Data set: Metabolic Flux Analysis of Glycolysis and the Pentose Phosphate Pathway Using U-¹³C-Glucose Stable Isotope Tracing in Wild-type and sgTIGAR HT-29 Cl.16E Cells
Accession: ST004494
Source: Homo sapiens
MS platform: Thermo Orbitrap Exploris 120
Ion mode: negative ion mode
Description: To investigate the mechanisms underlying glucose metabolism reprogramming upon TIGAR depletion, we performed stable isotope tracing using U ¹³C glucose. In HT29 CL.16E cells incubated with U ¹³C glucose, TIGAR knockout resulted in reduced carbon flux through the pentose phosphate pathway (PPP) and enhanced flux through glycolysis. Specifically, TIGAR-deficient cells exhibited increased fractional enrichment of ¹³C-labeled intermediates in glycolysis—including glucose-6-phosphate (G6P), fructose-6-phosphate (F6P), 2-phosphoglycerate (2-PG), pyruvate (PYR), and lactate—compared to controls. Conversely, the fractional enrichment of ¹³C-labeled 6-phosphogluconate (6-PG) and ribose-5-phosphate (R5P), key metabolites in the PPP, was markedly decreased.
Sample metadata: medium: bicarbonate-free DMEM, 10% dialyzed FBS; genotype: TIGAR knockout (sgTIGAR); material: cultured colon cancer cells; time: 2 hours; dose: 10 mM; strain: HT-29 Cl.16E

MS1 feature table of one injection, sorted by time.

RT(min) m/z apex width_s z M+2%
5.61 231.0622 1.5e6 1 - -
5.61 147.0210 5.0e5 2 - -
5.61 740.0679 3.3e5 4 - -
5.61 814.0445 3.1e5 2 - -
5.61 103.0311 2.6e5 1 - -
5.61 167.0462 2.5e5 1 - -
5.62 272.8832 2.4e5 5 - -
5.62 203.0231 2.6e5 5 - -
5.62 306.0692 2.4e5 2 - -
5.63 194.9059 1.7e6 4 - -
5.63 300.0490 9.9e5 3 1 -
5.63 308.0760 3.0e5 3 - -
5.63 154.0622 2.5e5 4 1 -
5.63 223.0200 1.9e5 4 - -
5.64 116.9725 2.3e5 4 - -
5.64 146.9660 1.7e6 3 - -
5.64 313.0443 1.5e6 2 1 3
5.64 143.9915 4.5e5 2 - -
5.64 340.0429 4.3e5 2 1 6
5.64 335.0263 2.4e5 2 1 -
5.65 387.0262 2.2e5 4 1 -
5.65 149.0366 2.8e5 1 - -
5.65 131.0260 2.0e5 1 - -
5.66 168.0431 9.7e5 2 1 -
5.66 143.9915 4.1e5 1 - -
5.66 174.0408 2.4e5 2 - -
5.66 354.0312 2.5e5 2 1 -
5.66 366.9908 2.3e5 9 - -
5.67 116.9286 8.3e5 3 - -
5.67 131.0261 4.4e5 2 - -
5.67 250.0462 2.3e5 2 - -
5.67 194.9059 1.5e6 1 - -
5.67 202.0263 2.5e5 57 1 -
5.68 149.0366 6.5e5 1 1 16
5.68 148.0333 2.3e5 2 - -
5.68 364.9608 1.9e5 4 - -
5.68 133.0143 1.4e6 2 - -
5.68 282.9578 3.5e5 2 - -
5.68 135.0209 2.9e5 1 - -
5.68 415.0623 2.9e5 1 - -
